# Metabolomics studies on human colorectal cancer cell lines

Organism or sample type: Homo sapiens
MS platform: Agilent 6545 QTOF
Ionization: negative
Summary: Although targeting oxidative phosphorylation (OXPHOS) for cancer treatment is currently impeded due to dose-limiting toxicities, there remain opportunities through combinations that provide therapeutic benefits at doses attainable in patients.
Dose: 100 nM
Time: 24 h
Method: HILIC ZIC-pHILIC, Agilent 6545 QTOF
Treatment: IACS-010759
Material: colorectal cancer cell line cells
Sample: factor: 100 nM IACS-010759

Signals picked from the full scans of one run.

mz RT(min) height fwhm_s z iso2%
250.975 8.02 2.4e3 7 - -
352.097 8.05 7.8e3 4 - -
295.003 8.09 2.5e3 15 - -
189.033 8.10 2.8e3 10 - -
339.221 8.14 2.6e3 57 - -
250.978 8.14 2.5e3 7 - -
560.899 8.15 7.4e3 15 - -
594.990 8.16 2.5e3 5 - -
373.104 8.16 2.2e3 8 - -
494.993 8.18 3.5e3 7 - -
208.025 8.18 2.2e3 127 - -
162.023 8.19 2.3e3 30 - -
120.053 8.21 6.0e3 17 - -
394.999 8.21 4.1e3 4 - -
544.992 8.21 3.2e3 17 - -
302.927 8.21 2.4e3 114 - -
644.987 8.21 2.2e3 8 - -
357.932 8.21 2.2e3 214 - -
434.099 8.23 5.8e3 149 - -
344.062 8.23 2.5e3 39 - -
136.991 8.25 2.4e3 34 - -
281.002 8.27 3.9e3 28 - -
258.940 8.27 3.4e3 39 - -
418.098 8.28 5.5e3 8 - -
247.457 8.28 3.7e3 5 - -
192.033 8.32 7.8e3 28 - -
192.050 8.33 4.0e3 18 - -
471.966 8.33 3.1e3 45 - -
217.119 8.33 2.4e3 85 - -
312.173 8.33 2.3e3 7 - -
252.087 8.34 3.6e3 28 - -
599.155 8.37 2.9e3 136 - -
242.961 8.40 2.4e3 102 - -
594.990 8.41 2.2e3 7 - -
247.456 8.42 3.6e3 7 - -
373.082 8.44 3.8e3 47 - -
258.940 8.44 2.8e3 8 - -
277.017 8.44 2.4e3 17 - -
444.995 8.46 4.0e3 8 - -
253.017 8.49 3.3e3 80 - -
433.067 8.49 2.2e3 60 - -
373.104 8.51 2.6e3 47 - -
379.928 8.52 2.2e3 9 - -
251.031 8.53 2.7e3 79 - -
436.087 8.55 7.4e3 141 - -
344.041 8.57 4.3e3 79 - -
281.003 8.57 4.1e3 5 - -
344.061 8.57 3.0e3 14 - -
283.283 8.57 2.6e3 103 - -
373.087 8.58 3.7e3 11 - -
171.013 8.60 2.7e3 21 - -
436.110 8.61 3.9e3 5 - -
544.992 8.61 3.2e3 9 - -
400.078 8.61 3.2e3 22 - -
138.019 8.61 2.8e3 25 - -
437.237 8.62 7.6e3 8 1 -
250.975 8.62 2.4e3 24 - -
342.046 8.63 2.6e3 32 - -
594.990 8.63 2.3e3 9 - -
494.993 8.66 4.4e3 14 - -
394.998 8.67 4.2e3 16 - -
312.171 8.67 2.9e3 71 - -
187.077 8.69 8.1e3 28 - -
323.100 8.69 2.2e3 15 - -
352.098 8.70 8.9e3 27 - -
247.460 8.71 3.5e3 5 - -
98.956 8.72 2.6e3 51 - -
381.000 8.73 2.2e3 6 - -
434.123 8.75 2.7e3 15 - -
416.111 8.76 5.2e3 17 - -
188.057 8.77 2.8e3 23 - -
250.977 8.79 2.9e3 14 - -
297.173 8.79 2.3e3 89 - -
120.053 8.80 5.3e3 6 - -
494.994 8.80 4.0e3 34 - -
471.966 8.84 2.9e3 8 - -
139.999 8.84 2.3e3 113 - -
344.061 8.85 3.1e3 22 - -
295.002 8.85 2.8e3 42 - -
325.205 8.87 4.7e3 84 - -
325.046 8.87 2.3e3 36 - -
113.024 8.88 2.4e3 20 - -
320.895 8.88 2.3e3 108 - -
560.899 8.89 6.9e3 12 - -
344.041 8.89 4.8e3 37 - -
436.112 8.90 4.0e3 4 - -
297.153 8.92 4.7e3 137 - -
326.050 8.94 2.2e3 38 - -
160.062 8.94 2.2e3 17 - -
247.452 8.97 3.5e3 7 - -
603.986 8.97 2.9e3 4 - -
379.933 8.97 2.3e3 13 - -
373.085 8.98 3.6e3 5 - -
347.103 8.98 3.0e3 148 - -
326.051 9.02 2.6e3 40 - -
326.031 9.03 3.8e3 155 - -
258.940 9.04 3.7e3 66 - -
419.079 9.04 2.4e3 206 - -
436.111 9.05 4.3e3 9 - -
339.221 9.05 2.6e3 57 - -
138.019 9.06 2.9e3 7 - -
394.998 9.07 4.4e3 15 - -
560.899 9.08 8.1e3 7 - -
134.061 9.10 2.2e3 22 - -
799.135 9.11 2.3e3 105 - -
352.098 9.12 9.4e3 33 - -
134.047 9.12 5.4e3 19 - -
544.992 9.12 3.2e3 14 - -
471.966 9.12 2.6e3 16 - -
189.033 9.15 3.7e3 42 - -
331.001 9.15 3.0e3 84 - -
110.976 9.16 4.3e3 23 - -
252.998 9.16 2.3e3 19 - -
344.060 9.19 3.1e3 11 - -
434.122 9.19 2.8e3 24 - -
297.173 9.20 2.4e3 14 - -
325.204 9.21 5.1e3 37 - -
320.895 9.21 2.5e3 15 - -
342.046 9.21 2.2e3 24 - -
416.111 9.22 5.4e3 21 - -
594.989 9.22 2.3e3 6 - -
418.099 9.23 5.3e3 12 1 -
391.096 9.23 2.5e3 12 - -
233.039 9.24 4.4e3 76 - -
436.111 9.24 4.3e3 5 - -
111.000 9.25 3.4e3 285 - -
103.999 9.29 1.1e4 45 - -
459.220 9.30 2.8e3 7 - -
558.309 9.30 2.7e3 27 - -
88.052 9.31 9.5e3 31 - -
399.058 9.31 3.8e3 28 - -
253.017 9.31 2.7e3 25 - -
389.078 9.31 2.7e3 151 - -
392.068 9.32 9.5e3 32 - -
544.294 9.32 4.9e3 28 - -
323.100 9.32 4.3e3 14 - -
548.176 9.32 2.6e3 15 - -
244.099 9.33 7.4e3 30 - -
459.197 9.33 6.1e3 22 - -
282.102 9.33 6.1e3 22 - -
262.067 9.33 5.8e3 29 - -
137.987 9.33 5.1e3 50 - -
262.086 9.33 2.9e3 15 - -
324.078 9.33 2.9e3 22 - -
195.005 9.33 2.8e3 117 - -
321.101 9.34 6.3e3 32 - -
226.089 9.34 4.2e3 22 - -
256.060 9.34 3.1e3 30 - -
227.092 9.34 2.7e3 8 - -
467.182 9.34 2.5e3 18 - -
226.108 9.34 2.5e3 18 - -
243.103 9.34 2.4e3 35 - -
504.027 9.34 2.2e3 30 - -
240.085 9.35 1.1e4 33 - -
240.103 9.35 5.8e3 32 1 -
392.091 9.35 5.7e3 31 - -
120.053 9.35 5.6e3 9 - -
211.097 9.35 4.9e3 18 - -
394.998 9.35 4.6e3 18 - -
456.258 9.35 2.5e3 14 - -
572.189 9.35 2.4e3 26 - -
560.899 9.37 7.4e3 13 - -
220.126 9.37 4.8e3 30 - -
353.100 9.37 2.7e3 80 - -
104.011 9.38 5.9e3 43 - -
530.279 9.38 5.7e3 22 - -
170.997 9.38 5.0e3 63 - -
446.227 9.38 2.3e3 9 - -
346.014 9.39 3.2e3 30 - -
444.226 9.39 2.8e3 13 - -
544.320 9.39 2.6e3 12 - -
481.177 9.39 2.4e3 20 - -
393.069 9.39 2.3e3 32 - -
321.081 9.40 1.1e4 28 - -
323.101 9.40 4.0e3 18 - -
581.959 9.40 2.6e3 120 - -
482.002 9.40 2.2e3 39 - -
571.186 9.41 6.4e3 28 - -
444.203 9.41 5.0e3 19 - -
549.174 9.41 4.9e3 19 - -
456.235 9.41 4.9e3 28 1 -
344.052 9.41 4.4e3 11 - -
391.093 9.41 2.8e3 24 - -
422.035 9.43 3.0e3 30 - -
99.045 9.43 2.3e3 50 - -
84.021 9.45 3.3e3 42 - -
164.035 9.45 3.0e3 123 - -
418.099 9.46 4.7e3 7 - -
239.158 9.46 4.1e3 153 - -
138.019 9.46 2.7e3 35 - -
309.112 9.46 2.5e3 27 - -
416.112 9.47 4.1e3 30 - -
244.118 9.48 4.2e3 30 - -
79.958 9.48 2.3e3 64 - -
295.003 9.49 2.7e3 39 - -
331.001 9.50 3.6e3 24 - -
191.017 9.50 2.3e3 30 - -
197.958 9.50 2.2e3 16 - -
86.012 9.51 9.7e3 536 - -
344.061 9.52 3.2e3 4 - -
